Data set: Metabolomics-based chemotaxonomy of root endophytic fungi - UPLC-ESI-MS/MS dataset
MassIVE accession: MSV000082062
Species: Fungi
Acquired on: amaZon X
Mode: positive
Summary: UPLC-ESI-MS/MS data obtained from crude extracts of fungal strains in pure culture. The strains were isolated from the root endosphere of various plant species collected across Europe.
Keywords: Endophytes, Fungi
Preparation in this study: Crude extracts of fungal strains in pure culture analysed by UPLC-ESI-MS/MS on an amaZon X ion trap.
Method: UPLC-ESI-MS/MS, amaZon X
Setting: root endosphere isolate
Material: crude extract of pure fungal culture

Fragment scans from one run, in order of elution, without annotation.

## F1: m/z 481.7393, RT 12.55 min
325.1294 [3]
355.2007 [100]
356.2154 [20]
357.2512 [71]
373.1956 [4]
435.3576 [3]
462.2378 [5]
463.3408 [3]
465.3455 [4]

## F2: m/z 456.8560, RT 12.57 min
200.2517 [21]
245.0533 [16]
247.1283 [20]
297.1211 [15]
315.2357 [82]
393.2942 [43]
397.2730 [15]
421.2307 [70]
438.3300 [20]
439.2140 [100]

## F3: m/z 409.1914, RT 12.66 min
169.1314 [19]
171.1412 [24]
211.1546 [24]
229.1573 [100]
267.1472 [42]
283.1574 [51]
321.2281 [18]
339.1951 [41]
391.2720 [96]
392.2804 [28]

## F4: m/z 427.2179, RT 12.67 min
267.1196 [16]
283.1252 [17]
285.1658 [28]
301.1563 [38]
303.1360 [20]
381.2859 [20]
407.2910 [100]
408.2719 [39]
409.2930 [90]
410.3122 [22]

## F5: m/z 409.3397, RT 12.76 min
190.0872 [27]
229.1051 [30]
243.0772 [35]
267.1620 [32]
283.1620 [82]
285.1693 [28]
351.2111 [24]
389.2278 [30]
391.2730 [100]
392.2485 [27]

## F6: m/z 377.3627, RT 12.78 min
157.1061 [15]
223.1190 [13]
249.1365 [13]
251.1514 [53]
253.1687 [36]
283.2064 [17]
293.2077 [100]
294.1851 [13]
297.2570 [14]
307.2589 [21]

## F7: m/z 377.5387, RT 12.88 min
183.1336 [13]
197.1219 [10]
213.1579 [11]
251.1602 [48]
253.1460 [24]
283.2526 [20]
293.1553 [100]
294.2413 [14]
297.2378 [17]
307.2192 [22]

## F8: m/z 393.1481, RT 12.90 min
197.0896 [15]
211.1340 [16]
237.1173 [16]
249.0951 [17]
265.0939 [36]
267.1162 [47]
305.1738 [21]
321.1670 [20]
373.2978 [36]
375.2933 [100]

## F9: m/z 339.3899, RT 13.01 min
181.0887 [6]
213.1614 [6]
223.1903 [7]
227.1990 [8]
241.1616 [12]
255.2221 [10]
269.1620 [7]
303.2827 [40]
321.3083 [100]
322.2453 [6]

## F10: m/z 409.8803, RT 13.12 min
125.1218 [52]
191.0620 [26]
249.1253 [61]
265.1192 [61]
267.1223 [66]
268.1355 [18]
321.1937 [34]
391.2625 [62]
392.2871 [29]
393.2826 [100]

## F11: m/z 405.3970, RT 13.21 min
171.0929 [24]
189.1122 [22]
195.0725 [22]
201.1277 [24]
255.0614 [72]
268.1697 [67]
280.1291 [23]
281.0759 [41]
283.1045 [81]
365.2376 [100]

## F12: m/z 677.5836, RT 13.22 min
317.1281 [36]
336.1408 [44]
367.0233 [25]
431.2349 [100]
432.2072 [20]
618.3268 [18]
657.3094 [24]
658.4893 [22]
659.3108 [20]
675.3957 [28]
